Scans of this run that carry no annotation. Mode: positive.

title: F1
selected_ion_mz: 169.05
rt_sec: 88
mz: [61.011, 79.022, 81.034, 109.029, 126.031, 127.039, 134.920, 141.055, 142.058, 150.951, 152.931, 155.034, 169.050]
i: [81, 58, 146, 963, 236, 93, 128, 999, 70, 43, 52, 280, 383]

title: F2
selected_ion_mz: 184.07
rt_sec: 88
mz: [110.036, 125.060, 153.055, 154.062, 169.049, 170.057]
i: [46, 447, 999, 346, 96, 66]

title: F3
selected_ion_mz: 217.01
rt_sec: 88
mz: [61.011, 69.071, 97.065, 125.060, 139.000, 143.070, 157.011]
i: [122, 99, 42, 48, 54, 111, 999]

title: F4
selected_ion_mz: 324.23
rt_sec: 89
mz: [65.968, 98.060, 110.060, 114.092, 131.118, 152.107, 153.111, 166.122, 176.107, 193.134, 194.117, 195.121, 228.928, 245.932, 246.940, 263.941]
i: [90, 135, 44, 682, 211, 918, 51, 224, 500, 144, 999, 106, 133, 81, 106, 132]

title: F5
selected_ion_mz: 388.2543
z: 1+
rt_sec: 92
mz: [64.026, 64.030, 89.060, 133.086, 151.039]
i: [94, 136, 999, 315, 63]

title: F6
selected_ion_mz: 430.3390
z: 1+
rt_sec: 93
mz: [51.995, 102.904, 114.092, 130.895, 149.079, 151.090, 201.047, 227.176, 261.057, 263.989, 278.827]
i: [52, 57, 999, 65, 52, 60, 54, 94, 66, 56, 58]

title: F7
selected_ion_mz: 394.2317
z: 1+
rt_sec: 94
mz: [266.184, 267.188, 377.206, 394.231]
i: [278, 24, 16, 999]

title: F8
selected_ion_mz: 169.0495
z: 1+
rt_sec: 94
mz: [81.034, 109.029, 111.044, 126.031, 141.055, 142.058, 169.050]
i: [57, 291, 64, 164, 999, 49, 383]

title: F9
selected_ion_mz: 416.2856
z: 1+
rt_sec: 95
mz: [87.045, 89.060, 103.039, 133.085]
i: [62, 999, 761, 308]

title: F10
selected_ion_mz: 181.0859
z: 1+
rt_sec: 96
mz: [84.960, 91.055, 93.070, 95.050, 103.055, 111.045, 119.049, 120.057, 121.065, 122.068, 125.060, 138.068, 148.052, 149.060, 151.039, 166.062, 167.066, 181.086]
i: [26, 186, 361, 49, 139, 24, 52, 36, 492, 31, 36, 55, 58, 159, 41, 353, 29, 999]

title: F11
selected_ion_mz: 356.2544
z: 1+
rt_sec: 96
mz: [85.065, 96.081, 113.060, 114.092, 115.095, 131.118, 190.123, 208.133, 227.175, 244.202]
i: [124, 63, 91, 999, 42, 116, 53, 192, 128, 53]

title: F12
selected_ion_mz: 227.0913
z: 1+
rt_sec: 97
mz: [73.029, 114.092, 123.044, 140.047, 155.070, 167.003, 181.049, 181.085, 182.053, 209.081]
i: [416, 78, 87, 381, 356, 53, 999, 46, 71, 150]

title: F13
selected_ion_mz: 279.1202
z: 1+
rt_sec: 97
mz: [57.071, 61.011, 149.023, 204.077, 218.799, 233.044, 279.120]
i: [61, 133, 999, 92, 40, 472, 723]

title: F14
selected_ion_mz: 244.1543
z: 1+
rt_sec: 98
mz: [85.065, 113.060, 114.092, 115.095, 132.102]
i: [704, 464, 999, 51, 177]

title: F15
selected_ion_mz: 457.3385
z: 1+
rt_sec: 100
mz: [63.883, 63.887, 96.081, 114.091, 131.118, 209.165, 226.191, 227.175, 228.159, 244.202, 327.228, 340.259, 357.286, 439.327, 440.313]
i: [87, 45, 109, 999, 159, 81, 71, 421, 152, 170, 93, 117, 96, 121, 92]

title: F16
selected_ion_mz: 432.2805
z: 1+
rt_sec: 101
mz: [63.920, 87.044, 89.060, 133.086]
i: [117, 41, 999, 345]

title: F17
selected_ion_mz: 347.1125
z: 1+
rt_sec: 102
mz: [64.028, 64.032, 78.021, 91.055, 114.091, 119.049, 121.065, 137.060, 147.044, 149.060, 150.067, 162.067, 181.050, 193.050, 197.059, 267.818, 299.091, 300.093]
i: [685, 163, 64, 55, 143, 243, 311, 999, 243, 495, 358, 67, 210, 318, 58, 57, 520, 87]

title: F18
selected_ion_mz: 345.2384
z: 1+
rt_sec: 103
mz: [96.081, 114.092, 115.095, 132.102, 227.175, 228.159, 229.163, 245.186, 327.228]
i: [72, 999, 46, 153, 89, 555, 50, 149, 238]

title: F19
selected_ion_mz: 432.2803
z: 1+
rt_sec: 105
mz: [65.029, 65.033, 89.060, 133.086]
i: [92, 232, 999, 282]

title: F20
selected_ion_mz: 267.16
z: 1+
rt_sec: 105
mz: [73.047, 75.027, 79.022, 91.058, 144.947, 166.044, 181.067, 208.091, 220.884, 239.147, 245.306, 249.147, 267.158]
i: [310, 39, 61, 504, 65, 169, 69, 374, 47, 221, 39, 76, 999]

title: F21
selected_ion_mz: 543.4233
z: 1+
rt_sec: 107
mz: [64.037, 64.041, 114.091, 227.175, 228.160, 244.202, 470.360]
i: [600, 124, 999, 188, 71, 117, 48]

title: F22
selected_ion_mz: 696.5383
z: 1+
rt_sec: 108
mz: [96.081, 114.092, 209.165, 226.192, 227.175, 228.160, 322.249, 339.274, 340.259, 357.286, 435.332, 452.359, 453.345, 470.371, 583.455, 678.525, 679.516, 696.538]
i: [284, 999, 744, 217, 641, 343, 782, 250, 481, 331, 353, 230, 413, 372, 390, 240, 243, 482]

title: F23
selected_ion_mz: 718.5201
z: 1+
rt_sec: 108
mz: [63.891, 67.917, 78.043, 94.023, 120.864, 393.047, 506.058, 718.520]
i: [129, 7, 6, 6, 7, 7, 8, 999]

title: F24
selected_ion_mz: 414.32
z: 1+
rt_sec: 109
mz: [114.092, 115.095, 131.118, 227.175, 228.159, 244.202]
i: [999, 116, 58, 150, 87, 60]

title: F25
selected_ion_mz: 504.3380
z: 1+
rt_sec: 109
mz: [63.889, 63.893, 87.044, 89.060, 133.086]
i: [266, 160, 42, 999, 302]

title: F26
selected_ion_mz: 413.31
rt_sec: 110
mz: [64.906, 64.910, 114.091, 131.118, 209.165, 227.175, 228.158]
i: [47, 116, 999, 41, 53, 141, 47]

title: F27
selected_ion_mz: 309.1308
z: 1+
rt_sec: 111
mz: [79.101, 84.960, 118.958, 219.162, 234.086, 235.091, 309.130]
i: [48, 51, 51, 51, 999, 87, 415]

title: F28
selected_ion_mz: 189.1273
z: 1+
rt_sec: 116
mz: [79.022, 105.070, 113.964, 119.086, 133.101, 143.086, 144.947, 145.101, 147.081, 147.117, 156.093, 159.117, 161.096, 161.132, 171.117, 172.120, 174.104, 189.127]
i: [41, 93, 35, 192, 51, 47, 161, 186, 58, 266, 314, 131, 52, 46, 806, 96, 118, 999]

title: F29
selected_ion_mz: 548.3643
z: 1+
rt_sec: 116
mz: [64.059, 85.999, 89.060, 133.086, 387.222]
i: [608, 43, 999, 285, 43]

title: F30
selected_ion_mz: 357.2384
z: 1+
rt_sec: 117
mz: [85.065, 96.081, 113.060, 114.092, 115.095, 132.102, 190.122, 207.149, 208.133, 227.175, 228.159, 245.186]
i: [236, 85, 176, 999, 44, 121, 68, 47, 209, 73, 220, 72]

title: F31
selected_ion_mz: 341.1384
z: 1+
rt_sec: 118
mz: [114.092, 137.060, 174.067, 175.075, 187.075, 189.091, 199.076, 217.086, 231.081, 248.083, 263.107, 270.089, 271.096, 276.078, 279.101, 291.101, 296.105, 323.128]
i: [126, 999, 130, 135, 606, 316, 111, 302, 159, 117, 264, 159, 163, 108, 285, 492, 207, 118]

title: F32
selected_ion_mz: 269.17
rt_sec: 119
mz: [89.891, 114.091, 179.865, 208.954, 255.065, 269.172]
i: [43, 241, 44, 52, 266, 999]

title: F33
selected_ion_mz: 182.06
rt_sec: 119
mz: [95.049, 105.045, 123.044, 140.047, 155.070]
i: [763, 40, 999, 276, 210]

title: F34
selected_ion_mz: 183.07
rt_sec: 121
mz: [95.050, 105.045, 109.029, 113.964, 123.044, 124.047, 140.047, 141.055, 155.070, 155.975, 169.050]
i: [775, 45, 48, 70, 999, 55, 274, 110, 193, 56, 831]

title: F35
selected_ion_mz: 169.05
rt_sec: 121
mz: [81.034, 109.029, 126.031, 127.039, 141.055, 142.058, 155.034, 169.049]
i: [81, 361, 178, 70, 999, 71, 269, 444]

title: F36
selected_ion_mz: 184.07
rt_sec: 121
mz: [95.050, 110.036, 123.044, 125.060, 141.055, 153.055, 154.062, 169.049, 170.057]
i: [66, 45, 82, 440, 40, 999, 360, 258, 63]

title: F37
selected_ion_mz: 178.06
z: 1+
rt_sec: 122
mz: [89.039, 117.034, 118.037, 134.956, 135.044, 145.028, 146.032, 149.060, 150.063, 150.951, 152.967, 163.039, 178.058]
i: [92, 419, 53, 118, 52, 999, 171, 228, 48, 126, 52, 63, 59]

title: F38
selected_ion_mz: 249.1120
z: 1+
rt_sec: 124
mz: [129.070, 131.086, 143.086, 157.065, 159.080, 161.096, 170.072, 171.080, 187.075, 188.079, 189.091, 199.075, 204.078, 205.084, 216.078, 221.116, 231.101, 249.112]
i: [195, 289, 99, 164, 781, 238, 83, 160, 535, 78, 300, 92, 351, 72, 132, 71, 227, 999]

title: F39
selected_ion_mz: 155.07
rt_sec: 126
mz: [72.938, 90.948, 95.049, 113.964, 123.044, 131.974, 155.070]
i: [529, 170, 84, 999, 52, 324, 483]

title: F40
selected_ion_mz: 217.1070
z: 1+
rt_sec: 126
mz: [55.055, 83.050, 85.065, 87.045, 89.024, 89.060, 101.060, 111.044, 127.075, 129.055, 155.070, 156.074, 157.011, 173.081, 217.107]
i: [96, 162, 40, 53, 47, 89, 136, 614, 75, 93, 999, 75, 45, 411, 218]

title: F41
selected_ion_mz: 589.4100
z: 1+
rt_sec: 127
mz: [588.410, 589.413]
i: [999, 793]

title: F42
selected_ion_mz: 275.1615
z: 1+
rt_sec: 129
mz: [50.042, 56.070, 63.949, 79.022, 114.092, 179.233, 208.884, 226.893, 275.162]
i: [9, 9, 128, 12, 45, 9, 14, 40, 999]

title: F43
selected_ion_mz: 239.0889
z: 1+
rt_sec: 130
mz: [63.905, 89.060, 90.948, 139.155, 158.153, 207.029, 233.755, 239.089]
i: [659, 88, 61, 37, 84, 154, 41, 999]

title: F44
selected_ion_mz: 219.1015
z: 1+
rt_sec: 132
mz: [129.070, 131.085, 141.070, 157.065, 158.072, 159.080, 161.096, 169.065, 170.072, 174.067, 175.075, 186.068, 189.091, 190.094, 191.107, 192.961, 201.091, 219.101]
i: [124, 276, 135, 186, 64, 280, 44, 142, 59, 435, 124, 105, 999, 96, 75, 43, 379, 390]

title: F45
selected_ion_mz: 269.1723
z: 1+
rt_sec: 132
mz: [66.880, 93.070, 109.123, 114.092, 181.970, 269.172]
i: [25, 39, 30, 67, 32, 999]

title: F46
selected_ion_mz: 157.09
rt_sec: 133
mz: [53.940, 63.918, 74.938, 78.997, 97.008, 97.065, 106.992, 115.964, 125.003, 125.060, 126.955, 133.974, 139.075, 143.070]
i: [45, 65, 88, 110, 316, 44, 689, 331, 999, 234, 76, 82, 173, 64]

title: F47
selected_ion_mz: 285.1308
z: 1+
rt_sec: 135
mz: [70.891, 102.897, 114.091, 115.095, 124.999, 221.083, 229.092, 247.104, 253.083, 261.041, 285.131]
i: [54, 60, 880, 63, 51, 76, 123, 112, 50, 72, 999]

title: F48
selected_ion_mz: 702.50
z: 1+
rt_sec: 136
mz: [701.494, 702.497]
i: [999, 858]

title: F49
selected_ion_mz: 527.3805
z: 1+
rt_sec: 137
mz: [96.081, 114.092, 115.095, 209.165, 227.175, 228.159, 229.163, 245.186, 340.259, 341.242, 342.247, 358.270]
i: [56, 999, 100, 77, 67, 361, 79, 82, 45, 118, 54, 50]

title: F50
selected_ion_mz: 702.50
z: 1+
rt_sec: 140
mz: [64.103, 702.497]
i: [31, 999]

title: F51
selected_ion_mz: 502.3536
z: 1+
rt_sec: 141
mz: [95.086, 114.092, 119.086, 121.102, 133.101, 145.101, 159.117, 173.133, 175.149, 185.133, 187.149, 199.149, 201.164, 217.159, 454.333, 455.333, 484.342, 502.353]
i: [60, 67, 89, 55, 75, 64, 55, 71, 30, 27, 83, 64, 36, 35, 189, 35, 61, 999]

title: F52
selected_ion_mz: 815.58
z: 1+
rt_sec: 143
mz: [814.578, 815.581]
i: [999, 986]

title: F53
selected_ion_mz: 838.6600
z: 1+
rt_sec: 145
mz: [96.081, 114.091, 209.164, 226.191, 228.159, 322.248, 323.254, 339.275, 341.242, 435.332, 436.335, 452.358, 548.417, 549.422, 774.584, 775.585, 792.594, 793.596]
i: [270, 999, 879, 241, 583, 890, 215, 234, 498, 517, 203, 229, 280, 189, 203, 220, 397, 381]

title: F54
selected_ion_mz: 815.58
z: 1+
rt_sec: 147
mz: [120.065, 229.775, 312.687, 440.966, 553.729, 638.035, 790.746, 815.581]
i: [7, 10, 7, 7, 7, 8, 8, 999]

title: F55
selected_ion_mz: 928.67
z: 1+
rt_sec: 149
mz: [927.662, 928.665]
i: [884, 999]

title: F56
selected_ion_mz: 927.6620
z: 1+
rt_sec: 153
mz: [927.662]
i: [999]

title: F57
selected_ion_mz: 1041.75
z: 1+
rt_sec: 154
mz: [1040.749, 1041.751]
i: [822, 999]

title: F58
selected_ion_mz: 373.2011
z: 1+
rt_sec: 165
mz: [109.101, 114.091, 159.080, 171.080, 203.070, 215.070, 217.085, 225.126, 235.096, 257.117, 269.117, 283.133, 285.148, 287.127, 337.178, 355.190, 356.194, 373.199]
i: [81, 864, 145, 149, 181, 142, 216, 65, 154, 162, 240, 69, 587, 59, 179, 999, 215, 233]

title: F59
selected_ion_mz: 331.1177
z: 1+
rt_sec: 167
mz: [114.091, 137.060, 149.060, 151.075, 161.060, 165.070, 193.064, 213.091, 221.060, 222.066, 225.091, 238.062, 241.086, 253.086, 254.091, 281.079, 285.113, 299.090]
i: [172, 505, 114, 115, 440, 58, 100, 136, 329, 133, 627, 124, 180, 999, 191, 91, 171, 179]

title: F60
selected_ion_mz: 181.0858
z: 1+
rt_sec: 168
mz: [84.960, 91.055, 93.070, 103.055, 119.049, 121.065, 121.101, 135.116, 137.059, 138.068, 148.052, 149.060, 157.011, 163.112, 165.054, 166.062, 174.985, 181.086]
i: [63, 210, 425, 112, 64, 496, 68, 63, 53, 57, 61, 174, 69, 50, 65, 388, 60, 999]

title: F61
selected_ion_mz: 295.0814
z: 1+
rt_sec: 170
mz: [207.065, 217.050, 221.081, 233.081, 235.060, 236.064, 249.076, 277.070]
i: [221, 102, 91, 279, 999, 89, 250, 78]

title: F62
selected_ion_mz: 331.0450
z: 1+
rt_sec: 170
mz: [101.060, 111.081, 114.091, 137.059, 149.059, 199.075, 205.085, 243.102, 253.086, 271.023, 299.018, 300.021, 313.142, 315.014, 316.022, 331.044]
i: [58, 41, 370, 45, 45, 42, 316, 115, 111, 96, 999, 46, 126, 46, 510, 804]

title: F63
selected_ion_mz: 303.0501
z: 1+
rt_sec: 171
mz: [63.944, 114.091, 177.055, 191.070, 201.055, 219.065, 226.893, 229.049, 247.060, 275.055, 276.058, 303.051]
i: [215, 117, 77, 141, 83, 696, 56, 163, 413, 999, 130, 108]

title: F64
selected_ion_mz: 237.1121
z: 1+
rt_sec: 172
mz: [55.935, 69.070, 183.912, 191.106, 192.110, 201.922, 213.922, 219.101, 220.105, 237.112]
i: [58, 45, 61, 564, 54, 43, 97, 999, 117, 351]

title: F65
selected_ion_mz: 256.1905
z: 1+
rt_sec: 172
mz: [69.070, 72.081, 81.070, 83.050, 88.076, 95.086, 109.101, 123.117]
i: [41, 999, 266, 44, 42, 68, 60, 319]

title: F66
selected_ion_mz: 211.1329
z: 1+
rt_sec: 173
mz: [81.070, 83.050, 91.055, 93.070, 95.049, 97.065, 105.070, 107.049, 107.086, 111.081, 117.070, 131.086, 133.065, 133.101, 135.080, 147.117, 151.112, 175.112]
i: [225, 369, 255, 423, 460, 480, 232, 303, 371, 999, 273, 210, 456, 522, 247, 267, 510, 607]

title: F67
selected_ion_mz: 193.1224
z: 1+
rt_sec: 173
mz: [69.070, 79.055, 83.050, 91.055, 93.070, 95.049, 97.065, 105.070, 107.049, 111.081, 117.070, 131.086, 133.065, 133.101, 135.080, 151.112, 175.112, 193.122]
i: [147, 165, 232, 200, 479, 532, 536, 241, 187, 999, 276, 198, 215, 501, 298, 391, 391, 173]

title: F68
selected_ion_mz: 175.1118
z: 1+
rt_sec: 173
mz: [79.055, 81.070, 91.055, 93.070, 95.049, 105.070, 107.049, 117.070, 119.085, 125.002, 129.070, 131.086, 133.065, 133.101, 147.081, 147.117, 157.101, 175.112]
i: [63, 93, 146, 348, 471, 207, 127, 134, 154, 50, 103, 101, 408, 236, 78, 130, 210, 999]

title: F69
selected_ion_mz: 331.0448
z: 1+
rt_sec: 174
mz: [271.023, 299.018, 300.022, 315.013, 316.021, 317.025, 331.044]
i: [139, 999, 132, 67, 534, 64, 592]

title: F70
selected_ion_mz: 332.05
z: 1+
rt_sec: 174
mz: [271.023, 272.027, 299.018, 300.022, 301.026, 316.021, 317.024, 332.048]
i: [173, 46, 999, 423, 43, 525, 202, 224]

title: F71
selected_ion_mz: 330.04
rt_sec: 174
mz: [271.023, 299.018, 315.013, 316.021, 330.037]
i: [144, 999, 183, 545, 126]

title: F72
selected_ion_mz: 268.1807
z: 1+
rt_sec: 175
mz: [74.097, 175.123, 195.092, 196.095, 268.181]
i: [999, 124, 454, 46, 148]

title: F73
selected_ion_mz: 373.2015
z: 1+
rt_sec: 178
mz: [71.050, 109.102, 114.092, 159.081, 171.080, 199.075, 203.071, 215.069, 217.086, 235.096, 257.116, 269.117, 285.148, 286.151, 337.179, 355.190, 356.194, 373.201]
i: [108, 168, 151, 160, 165, 80, 206, 131, 173, 112, 173, 188, 642, 102, 100, 999, 188, 180]

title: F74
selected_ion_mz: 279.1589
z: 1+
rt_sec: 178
mz: [57.034, 61.011, 119.086, 131.086, 135.080, 145.101, 149.023, 157.101, 159.117, 161.096, 187.112, 201.127, 203.106, 205.122, 219.057, 219.138, 261.148, 279.158]
i: [492, 117, 116, 78, 129, 389, 999, 79, 174, 332, 197, 216, 146, 123, 77, 451, 208, 181]

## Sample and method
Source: Euphorbiaceae
Instrument: Q-Exactive Plus
Preparation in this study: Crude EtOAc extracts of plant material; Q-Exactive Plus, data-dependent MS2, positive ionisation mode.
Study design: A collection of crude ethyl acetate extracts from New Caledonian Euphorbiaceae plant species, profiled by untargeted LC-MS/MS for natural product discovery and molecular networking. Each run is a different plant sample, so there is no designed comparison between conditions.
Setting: New Caledonia
Extract: ethyl acetate
Method: Q-Exactive Plus, ddMS2, positive mode
Material: plant crude extract
Title: New Caledonian Euphorbiaceae part1
